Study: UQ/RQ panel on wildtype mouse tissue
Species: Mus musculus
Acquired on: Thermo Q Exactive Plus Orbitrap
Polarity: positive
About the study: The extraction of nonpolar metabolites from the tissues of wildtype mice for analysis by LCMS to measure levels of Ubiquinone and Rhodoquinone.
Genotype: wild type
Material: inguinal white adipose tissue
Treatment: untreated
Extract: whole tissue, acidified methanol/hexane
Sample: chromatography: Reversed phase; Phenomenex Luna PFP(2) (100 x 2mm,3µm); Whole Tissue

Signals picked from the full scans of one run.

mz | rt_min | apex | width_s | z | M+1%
732.551 | 1.00 | 1.7e4 | 5 | 1 | 48
722.505 | 1.02 | 1.5e4 | 4 | - | -
644.496 | 1.02 | 3.6e4 | 4 | 1 | 42
678.480 | 1.05 | 1.6e4 | 9 | - | -
600.469 | 1.05 | 3.6e4 | 4 | - | -
634.454 | 1.07 | 2.0e4 | 7 | 1 | 39
702.537 | 1.13 | 2.0e4 | 3 | 1 | 55
658.511 | 1.17 | 4.1e4 | 3 | 1 | 40
672.528 | 1.35 | 1.9e4 | 5 | - | -
628.499 | 1.41 | 3.2e4 | 4 | - | -
792.559 | 1.50 | 2.4e4 | 89 | - | -
788.629 | 1.64 | 1.5e4 | 15 | - | -
657.204 | 1.66 | 1.9e4 | 8 | - | -
601.524 | 1.96 | 4.7e4 | 1 | 1 | 41
685.394 | 1.96 | 1.8e4 | 3 | - | -
625.394 | 1.96 | 1.6e4 | 2 | - | -
680.483 | 1.96 | 3.3e4 | 1 | - | -
625.394 | 2.12 | 4.8e4 | 1 | - | -
669.420 | 2.12 | 3.7e4 | 1 | - | -
713.448 | 2.12 | 2.6e4 | 1 | - | -
602.523 | 2.12 | 2.5e4 | 1 | - | -
680.482 | 2.12 | 3.6e4 | 2 | 1 | 32
768.555 | 2.24 | 3.9e4 | 89 | - | -
769.560 | 2.26 | 1.9e4 | 67 | - | -
709.511 | 2.27 | 2.6e4 | 1 | - | -
855.745 | 2.27 | 1.7e4 | 2 | - | -
788.627 | 2.34 | 1.6e4 | 34 | - | -
685.390 | 2.40 | 2.1e4 | 14 | - | -
812.519 | 2.46 | 1.7e4 | 26 | - | -
631.196 | 2.50 | 1.5e4 | 16 | - | -
630.193 | 2.53 | 3.3e4 | 16 | - | -
713.447 | 2.56 | 4.8e4 | 1 | - | -
817.469 | 2.56 | 3.5e4 | 1 | - | -
701.411 | 2.56 | 3.2e4 | 1 | 1 | 47
757.468 | 2.56 | 2.3e4 | 1 | - | -
611.357 | 2.56 | 2.0e4 | 1 | - | -
655.384 | 2.56 | 2.0e4 | 1 | - | -
680.482 | 2.56 | 3.3e4 | 1 | 1 | 31
685.389 | 2.64 | 1.8e4 | 6 | - | -
729.419 | 2.78 | 4.5e4 | 1 | - | -
855.743 | 2.78 | 4.1e4 | 1 | - | -
601.525 | 2.78 | 3.6e4 | 5 | 1 | 51
625.394 | 2.78 | 3.1e4 | 2 | 1 | 35
773.447 | 2.78 | 2.7e4 | 0 | - | -
669.420 | 2.78 | 2.7e4 | 1 | - | -
713.446 | 2.78 | 2.5e4 | 1 | - | -
817.467 | 2.78 | 2.0e4 | 1 | - | -
836.543 | 2.78 | 1.5e4 | 44 | - | -
685.389 | 2.79 | 1.7e4 | 7 | - | -
758.223 | 2.84 | 1.8e4 | 212 | - | -
680.483 | 2.94 | 4.3e4 | 2 | 1 | 54
708.504 | 2.94 | 3.1e4 | 3 | - | -
685.389 | 3.09 | 1.8e4 | 18 | - | -
669.420 | 3.56 | 4.1e4 | 2 | - | -
713.446 | 3.56 | 3.9e4 | 2 | - | -
853.729 | 3.56 | 3.1e4 | 5 | - | -
817.470 | 3.56 | 3.1e4 | 4 | - | -
829.728 | 3.56 | 2.7e4 | 6 | - | -
757.467 | 3.56 | 2.5e4 | 4 | - | -
605.409 | 3.56 | 1.6e4 | 4 | - | -
680.480 | 3.68 | 3.3e4 | 2 | - | -
686.406 | 3.92 | 1.5e4 | 6 | - | -
627.541 | 3.94 | 1.8e4 | 23 | - | -
846.622 | 3.94 | 1.6e4 | 14 | - | -
836.538 | 3.96 | 2.1e4 | 17 | - | -
758.578 | 3.97 | 4.1e4 | 18 | - | -
734.574 | 3.97 | 3.6e4 | 22 | 1 | 50
919.721 | 3.97 | 1.7e4 | 4 | - | -
600.470 | 3.98 | 1.9e4 | 7 | - | -
745.563 | 3.99 | 2.2e4 | 9 | - | -
834.602 | 3.99 | 1.6e4 | 28 | - | -
759.575 | 4.00 | 2.4e4 | 9 | - | -
811.586 | 4.00 | 1.7e4 | 7 | - | -
768.556 | 4.01 | 4.4e4 | 16 | 1 | 48
786.605 | 4.01 | 3.7e4 | 21 | - | -
810.594 | 4.01 | 2.7e4 | 8 | - | -
767.546 | 4.01 | 1.6e4 | 9 | - | -
808.586 | 4.01 | 1.6e4 | 17 | - | -
776.565 | 4.02 | 3.9e4 | 12 | - | -
762.485 | 4.02 | 2.0e4 | 5 | - | -
922.747 | 4.02 | 1.7e4 | 4 | - | -
647.471 | 4.02 | 1.5e4 | 6 | - | -
782.572 | 4.03 | 2.5e4 | 16 | - | -
649.443 | 4.03 | 1.6e4 | 6 | - | -
841.551 | 4.04 | 2.0e4 | 7 | - | -
704.532 | 4.04 | 1.5e4 | 8 | - | -
840.533 | 4.05 | 3.3e4 | 9 | - | -
810.582 | 4.05 | 3.0e4 | 4 | - | -
626.388 | 4.05 | 1.7e4 | 7 | - | -
833.440 | 4.06 | 2.0e4 | 9 | - | -
787.597 | 4.06 | 1.9e4 | 9 | - | -
888.788 | 4.06 | 1.7e4 | 5 | - | -
918.705 | 4.06 | 1.7e4 | 7 | - | -
783.579 | 4.06 | 1.6e4 | 12 | - | -
806.571 | 4.06 | 1.5e4 | 14 | - | -
746.572 | 4.07 | 2.5e4 | 10 | - | -
750.534 | 4.07 | 1.9e4 | 10 | - | -
907.686 | 4.07 | 1.7e4 | 6 | - | -
600.476 | 4.08 | 3.7e4 | 6 | - | -
841.536 | 4.08 | 2.0e4 | 6 | - | -
901.777 | 4.08 | 1.8e4 | 9 | - | -
645.380 | 4.08 | 1.6e4 | 10 | - | -
643.519 | 4.08 | 1.6e4 | 6 | - | -
766.528 | 4.09 | 4.4e4 | 18 | - | -
781.590 | 4.09 | 2.1e4 | 7 | - | -
704.525 | 4.09 | 1.9e4 | 12 | - | -
740.546 | 4.09 | 1.6e4 | 6 | - | -
883.764 | 4.10 | 4.0e4 | 6 | 1 | 43
757.455 | 4.10 | 2.9e4 | 12 | - | -
703.538 | 4.10 | 2.5e4 | 16 | - | -
789.630 | 4.10 | 2.2e4 | 15 | - | -
710.495 | 4.10 | 1.8e4 | 10 | - | -
713.434 | 4.11 | 4.8e4 | 30 | - | -
660.491 | 4.11 | 2.8e4 | 9 | - | -
851.730 | 4.11 | 2.6e4 | 4 | - | -
880.739 | 4.11 | 2.5e4 | 6 | - | -
842.689 | 4.11 | 2.0e4 | 8 | - | -
605.471 | 4.11 | 1.9e4 | 6 | - | -
733.565 | 4.11 | 1.8e4 | 6 | - | -
618.428 | 4.11 | 1.8e4 | 9 | - | -
705.510 | 4.11 | 1.6e4 | 6 | - | -
852.710 | 4.11 | 1.6e4 | 6 | - | -
873.774 | 4.12 | 4.8e4 | 9 | - | -
899.789 | 4.12 | 4.1e4 | 7 | - | -
632.642 | 4.12 | 3.9e4 | 39 | 1 | 47
619.531 | 4.12 | 3.5e4 | 5 | 1 | 36
866.702 | 4.12 | 3.4e4 | 5 | - | -
877.734 | 4.12 | 3.4e4 | 5 | 1 | 55
854.728 | 4.12 | 3.2e4 | 9 | - | -
843.726 | 4.12 | 3.1e4 | 4 | - | -
693.466 | 4.12 | 2.5e4 | 4 | - | -
878.498 | 4.12 | 2.4e4 | 7 | - | -
827.706 | 4.12 | 2.3e4 | 5 | - | -
750.516 | 4.12 | 1.9e4 | 7 | - | -
637.393 | 4.12 | 1.7e4 | 11 | - | -
639.408 | 4.12 | 1.6e4 | 17 | - | -
825.679 | 4.12 | 1.6e4 | 7 | - | -
847.747 | 4.12 | 1.6e4 | 4 | - | -
737.506 | 4.12 | 1.5e4 | 9 | - | -
686.405 | 4.13 | 4.1e4 | 12 | 1 | 25
616.475 | 4.13 | 3.0e4 | 4 | - | -
696.518 | 4.13 | 2.0e4 | 6 | - | -
845.724 | 4.13 | 1.8e4 | 5 | - | -
627.458 | 4.13 | 1.6e4 | 6 | - | -
630.621 | 4.14 | 4.4e4 | 20 | 1 | 37
761.593 | 4.14 | 3.0e4 | 25 | - | -
914.764 | 4.14 | 2.6e4 | 6 | - | -
655.383 | 4.14 | 2.4e4 | 28 | - | -
843.702 | 4.14 | 2.4e4 | 15 | - | -
777.577 | 4.14 | 2.1e4 | 9 | - | -
774.428 | 4.14 | 1.8e4 | 5 | - | -
646.466 | 4.14 | 1.8e4 | 9 | - | -
609.502 | 4.14 | 1.6e4 | 14 | - | -
702.535 | 4.15 | 3.8e4 | 25 | - | -
774.591 | 4.15 | 3.6e4 | 12 | 1 | 69
698.538 | 4.15 | 2.7e4 | 5 | - | -
773.584 | 4.15 | 2.4e4 | 8 | - | -
613.501 | 4.15 | 2.3e4 | 22 | - | -
606.973 | 4.15 | 1.9e4 | 10 | - | -
767.529 | 4.15 | 1.8e4 | 5 | - | -
607.488 | 4.15 | 1.8e4 | 12 | - | -
902.810 | 4.15 | 1.5e4 | 6 | - | -
920.741 | 4.16 | 4.8e4 | 6 | - | -
600.472 | 4.16 | 4.5e4 | 18 | - | -
744.584 | 4.16 | 4.4e4 | 8 | - | -
874.796 | 4.16 | 4.2e4 | 23 | 1 | 55
832.633 | 4.16 | 2.7e4 | 18 | - | -
796.622 | 4.16 | 2.5e4 | 4 | 1 | 71
925.672 | 4.16 | 2.4e4 | 5 | - | -
811.563 | 4.16 | 2.2e4 | 6 | - | -
887.733 | 4.16 | 2.1e4 | 7 | - | -
626.493 | 4.16 | 2.1e4 | 20 | - | -
730.423 | 4.16 | 2.1e4 | 12 | - | -
748.547 | 4.16 | 2.0e4 | 10 | - | -
816.657 | 4.16 | 1.8e4 | 9 | - | -
824.617 | 4.16 | 1.8e4 | 2 | - | -
901.795 | 4.16 | 1.8e4 | 6 | - | -
798.555 | 4.16 | 1.7e4 | 9 | - | -
668.549 | 4.16 | 1.7e4 | 4 | - | -
774.451 | 4.16 | 1.7e4 | 14 | - | -
940.741 | 4.16 | 1.5e4 | 2 | - | -
788.622 | 4.17 | 4.7e4 | 20 | 1 | 51
751.573 | 4.17 | 3.9e4 | 9 | - | -
758.577 | 4.17 | 3.1e4 | 7 | - | -
626.485 | 4.17 | 2.6e4 | 4 | - | -
888.784 | 4.18 | 4.4e4 | 6 | - | -
606.467 | 4.18 | 4.2e4 | 12 | - | -
635.479 | 4.18 | 3.9e4 | 5 | - | -
914.789 | 4.18 | 3.7e4 | 4 | - | -
900.809 | 4.18 | 3.6e4 | 9 | - | -
890.785 | 4.18 | 3.6e4 | 10 | - | -
693.543 | 4.18 | 3.6e4 | 7 | - | -
679.476 | 4.18 | 3.3e4 | 6 | - | -
704.516 | 4.18 | 2.5e4 | 12 | - | -
770.615 | 4.18 | 2.3e4 | 4 | - | -
740.559 | 4.18 | 2.2e4 | 6 | - | -
916.785 | 4.18 | 2.1e4 | 7 | - | -
846.613 | 4.18 | 1.6e4 | 14 | - | -
732.553 | 4.19 | 4.1e4 | 27 | - | -
640.540 | 4.19 | 3.5e4 | 10 | - | -
717.560 | 4.19 | 3.1e4 | 19 | - | -
610.500 | 4.19 | 3.0e4 | 8 | - | -
692.526 | 4.19 | 2.5e4 | 8 | - | -
654.482 | 4.19 | 2.1e4 | 7 | - | -
608.478 | 4.19 | 2.0e4 | 7 | - | -
839.123 | 4.19 | 1.8e4 | 9 | - | -
854.591 | 4.19 | 1.6e4 | 4 | - | -
606.475 | 4.20 | 3.8e4 | 4 | - | -
935.569 | 4.20 | 3.7e4 | 4 | - | -
689.523 | 4.20 | 3.6e4 | 15 | - | -
810.568 | 4.20 | 3.3e4 | 12 | - | -
781.084 | 4.20 | 3.0e4 | 7 | - | -
745.595 | 4.20 | 2.9e4 | 4 | - | -
670.527 | 4.20 | 2.8e4 | 9 | - | -
635.989 | 4.20 | 2.8e4 | 12 | - | -
759.580 | 4.20 | 2.5e4 | 11 | - | -
687.539 | 4.20 | 2.1e4 | 7 | - | -
967.699 | 4.20 | 2.0e4 | 4 | 1 | 82
750.611 | 4.20 | 1.7e4 | 3 | - | -
876.793 | 4.20 | 1.6e4 | 15 | - | -
875.787 | 4.20 | 1.6e4 | 12 | - | -
844.589 | 4.20 | 1.5e4 | 6 | - | -
681.486 | 4.21 | 4.5e4 | 14 | 1 | 31
773.428 | 4.21 | 4.1e4 | 17 | - | -
838.630 | 4.21 | 4.0e4 | 7 | - | -
684.566 | 4.21 | 3.3e4 | 10 | - | -
619.962 | 4.21 | 3.3e4 | 10 | - | -
723.049 | 4.21 | 3.2e4 | 5 | - | -
665.008 | 4.21 | 3.1e4 | 10 | - | -
824.646 | 4.21 | 3.1e4 | 8 | - | -
714.557 | 4.21 | 3.0e4 | 22 | - | -
745.586 | 4.21 | 2.7e4 | 12 | - | -
899.778 | 4.21 | 2.6e4 | 3 | - | -
930.668 | 4.21 | 2.4e4 | 4 | - | -
699.396 | 4.21 | 2.0e4 | 14 | - | -
738.629 | 4.21 | 2.0e4 | 5 | - | -
828.607 | 4.21 | 1.9e4 | 4 | - | -
810.111 | 4.21 | 1.9e4 | 10 | - | -
721.487 | 4.21 | 1.8e4 | 10 | - | -
875.636 | 4.21 | 1.5e4 | 6 | - | -
616.468 | 4.22 | 3.6e4 | 14 | - | -
694.032 | 4.22 | 3.1e4 | 4 | - | -
924.783 | 4.22 | 3.0e4 | 6 | - | -
752.073 | 4.22 | 3.0e4 | 4 | - | -
825.584 | 4.22 | 2.7e4 | 7 | - | -
953.735 | 4.22 | 2.7e4 | 6 | - | -
698.535 | 4.22 | 2.4e4 | 4 | - | -
746.567 | 4.22 | 2.4e4 | 7 | - | -
663.014 | 4.22 | 2.3e4 | 12 | - | -
954.716 | 4.22 | 2.1e4 | 6 | 1 | 81
710.595 | 4.22 | 1.8e4 | 7 | - | -
794.583 | 4.23 | 4.2e4 | 10 | - | -
642.369 | 4.23 | 4.2e4 | 30 | - | -
786.593 | 4.23 | 3.6e4 | 6 | - | -
707.529 | 4.23 | 3.4e4 | 6 | - | -
765.565 | 4.23 | 3.4e4 | 10 | - | -
951.708 | 4.23 | 3.3e4 | 9 | 1 | 76
863.642 | 4.23 | 3.2e4 | 4 | - | -
728.586 | 4.23 | 3.0e4 | 15 | - | -
830.613 | 4.23 | 2.5e4 | 4 | - | -
757.468 | 4.23 | 2.3e4 | 5 | - | -
946.702 | 4.23 | 1.9e4 | 9 | - | -
643.434 | 4.23 | 1.8e4 | 9 | - | -
772.621 | 4.24 | 4.2e4 | 15 | - | -
675.514 | 4.24 | 4.1e4 | 6 | 1 | 44
851.607 | 4.24 | 3.8e4 | 9 | - | -
759.565 | 4.24 | 3.2e4 | 2 | - | -
611.355 | 4.24 | 2.8e4 | 26 | - | -
742.574 | 4.24 | 2.8e4 | 17 | - | -
827.586 | 4.24 | 2.6e4 | 7 | - | -
846.623 | 4.24 | 2.5e4 | 3 | - | -
973.711 | 4.24 | 1.8e4 | 4 | - | -
844.601 | 4.24 | 1.7e4 | 7 | - | -
780.599 | 4.25 | 3.4e4 | 3 | - | -
816.642 | 4.25 | 2.9e4 | 6 | - | -
765.066 | 4.27 | 4.8e4 | 11 | - | -
880.634 | 4.27 | 4.4e4 | 12 | - | -
809.614 | 4.27 | 4.2e4 | 9 | - | -
879.287 | 4.27 | 4.2e4 | 9 | 1 | 47
604.454 | 4.27 | 4.0e4 | 10 | - | -
674.498 | 4.27 | 3.4e4 | 30 | - | -
835.589 | 4.27 | 2.5e4 | 7 | - | -
708.027 | 4.27 | 1.6e4 | 12 | - | -
841.675 | 4.28 | 4.8e4 | 4 | - | -
840.662 | 4.28 | 4.2e4 | 18 | - | -
871.726 | 4.28 | 4.2e4 | 8 | - | -
838.644 | 4.28 | 3.8e4 | 7 | - | -
814.640 | 4.28 | 3.4e4 | 10 | - | -
903.636 | 4.28 | 3.3e4 | 2 | - | -
899.651 | 4.28 | 3.1e4 | 7 | 1 | 46
781.604 | 4.28 | 2.9e4 | 9 | - | -
956.732 | 4.28 | 2.8e4 | 22 | - | -
957.716 | 4.28 | 2.7e4 | 14 | - | -
854.600 | 4.28 | 2.5e4 | 2 | - | -
795.598 | 4.28 | 2.4e4 | 10 | - | -
723.492 | 4.28 | 2.3e4 | 4 | - | -
602.521 | 4.28 | 1.9e4 | 7 | - | -
766.649 | 4.28 | 1.7e4 | 4 | - | -
667.547 | 4.28 | 1.5e4 | 8 | - | -
770.612 | 4.29 | 3.5e4 | 12 | - | -
769.603 | 4.29 | 3.0e4 | 8 | - | -
604.532 | 4.29 | 2.9e4 | 10 | - | -
852.125 | 4.29 | 2.3e4 | 9 | - | -
861.630 | 4.29 | 2.0e4 | 6 | - | -
683.534 | 4.29 | 2.0e4 | 5 | - | -
924.760 | 4.30 | 4.1e4 | 4 | - | -
684.545 | 4.30 | 3.7e4 | 11 | 1 | 62
729.551 | 4.30 | 3.4e4 | 17 | - | -
791.549 | 4.30 | 2.9e4 | 6 | - | -
738.642 | 4.30 | 2.8e4 | 10 | - | -
954.733 | 4.30 | 2.8e4 | 17 | - | -
784.592 | 4.30 | 2.7e4 | 28 | - | -
847.619 | 4.30 | 2.3e4 | 14 | - | -
843.595 | 4.30 | 2.3e4 | 9 | - | -
967.731 | 4.30 | 2.3e4 | 2 | - | -
804.596 | 4.30 | 2.2e4 | 5 | - | -
712.587 | 4.30 | 1.7e4 | 9 | - | -
652.559 | 4.31 | 3.9e4 | 18 | - | -
786.604 | 4.31 | 3.3e4 | 6 | - | -
654.577 | 4.31 | 3.2e4 | 3 | - | -
842.681 | 4.31 | 3.0e4 | 7 | - | -
694.606 | 4.31 | 2.9e4 | 3 | - | -
856.656 | 4.31 | 2.8e4 | 7 | - | -
617.524 | 4.31 | 2.8e4 | 8 | - | -
828.610 | 4.31 | 2.8e4 | 9 | - | -
825.597 | 4.31 | 2.7e4 | 5 | - | -
680.582 | 4.31 | 2.7e4 | 6 | - | -
710.612 | 4.31 | 2.4e4 | 5 | - | -
622.548 | 4.31 | 2.3e4 | 5 | - | -
666.594 | 4.31 | 2.3e4 | 3 | - | -
695.600 | 4.31 | 2.2e4 | 4 | - | -
670.536 | 4.31 | 2.2e4 | 8 | - | -
833.577 | 4.31 | 2.2e4 | 6 | - | -
818.605 | 4.31 | 2.2e4 | 14 | - | -
645.523 | 4.31 | 2.1e4 | 2 | - | -
705.489 | 4.31 | 2.0e4 | 14 | - | -
664.562 | 4.31 | 1.8e4 | 4 | - | -
737.506 | 4.31 | 1.8e4 | 15 | - | -
876.646 | 4.31 | 1.8e4 | 12 | - | -
754.626 | 4.31 | 1.7e4 | 10 | - | -
651.550 | 4.31 | 1.6e4 | 21 | - | -
874.631 | 4.31 | 1.6e4 | 11 | - | -
638.566 | 4.32 | 4.0e4 | 8 | 1 | 35
730.568 | 4.32 | 3.9e4 | 7 | - | -
771.603 | 4.32 | 3.7e4 | 12 | - | -
796.661 | 4.32 | 3.6e4 | 13 | - | -
731.554 | 4.32 | 3.5e4 | 6 | - | -
760.572 | 4.32 | 3.3e4 | 15 | - | -
624.547 | 4.32 | 3.3e4 | 8 | - | -
715.567 | 4.32 | 3.1e4 | 6 | - | -
650.556 | 4.32 | 3.0e4 | 9 | - | -
789.602 | 4.32 | 3.0e4 | 6 | - | -
746.549 | 4.32 | 3.0e4 | 5 | - | -
853.611 | 4.32 | 2.9e4 | 9 | - | -
791.541 | 4.32 | 2.7e4 | 12 | - | -
945.714 | 4.32 | 2.6e4 | 9 | - | -
820.615 | 4.32 | 2.5e4 | 7 | - | -
812.636 | 4.32 | 2.5e4 | 15 | - | -
727.569 | 4.32 | 2.4e4 | 15 | - | -
713.560 | 4.32 | 2.3e4 | 12 | - | -
696.606 | 4.32 | 2.2e4 | 8 | - | -
724.617 | 4.32 | 2.1e4 | 6 | - | -
687.553 | 4.32 | 2.0e4 | 6 | - | -
792.668 | 4.32 | 1.9e4 | 9 | - | -
875.624 | 4.32 | 1.8e4 | 5 | - | -
877.742 | 4.32 | 1.8e4 | 7 | - | -
991.714 | 4.32 | 1.6e4 | 10 | - | -
707.484 | 4.32 | 1.5e4 | 9 | - | -
615.370 | 4.32 | 1.5e4 | 2 | - | -
813.619 | 4.33 | 4.9e4 | 10 | - | -
799.583 | 4.33 | 4.7e4 | 17 | 1 | 65
941.730 | 4.33 | 4.4e4 | 16 | - | -
811.592 | 4.33 | 4.2e4 | 18 | - | -
675.504 | 4.33 | 4.0e4 | 14 | 1 | 42
947.692 | 4.33 | 3.4e4 | 9 | 1 | 73
702.404 | 4.33 | 3.3e4 | 4 | - | -
643.523 | 4.33 | 3.1e4 | 7 | - | -
761.571 | 4.33 | 3.0e4 | 13 | - | -
930.683 | 4.33 | 2.8e4 | 4 | - | -
635.448 | 4.33 | 2.8e4 | 4 | - | -
970.724 | 4.33 | 2.3e4 | 14 | 1 | 81
677.454 | 4.33 | 2.3e4 | 4 | - | -
618.503 | 4.33 | 2.3e4 | 8 | - | -
627.468 | 4.33 | 2.2e4 | 9 | - | -
693.468 | 4.33 | 2.2e4 | 3 | - | -
975.729 | 4.33 | 2.0e4 | 5 | - | -
646.453 | 4.33 | 2.0e4 | 6 | - | -
683.426 | 4.33 | 2.0e4 | 15 | - | -
990.730 | 4.33 | 1.6e4 | 9 | - | -
855.625 | 4.34 | 4.8e4 | 6 | - | -
757.595 | 4.34 | 4.2e4 | 20 | - | -
916.681 | 4.34 | 4.2e4 | 9 | - | -
903.649 | 4.34 | 4.0e4 | 4 | - | -
755.569 | 4.34 | 3.4e4 | 17 | - | -
859.681 | 4.34 | 3.2e4 | 10 | - | -
952.714 | 4.34 | 3.0e4 | 5 | - | -
733.546 | 4.34 | 2.9e4 | 10 | - | -
820.604 | 4.34 | 2.4e4 | 7 | - | -
831.622 | 4.34 | 2.3e4 | 14 | - | -
753.514 | 4.34 | 2.2e4 | 6 | - | -
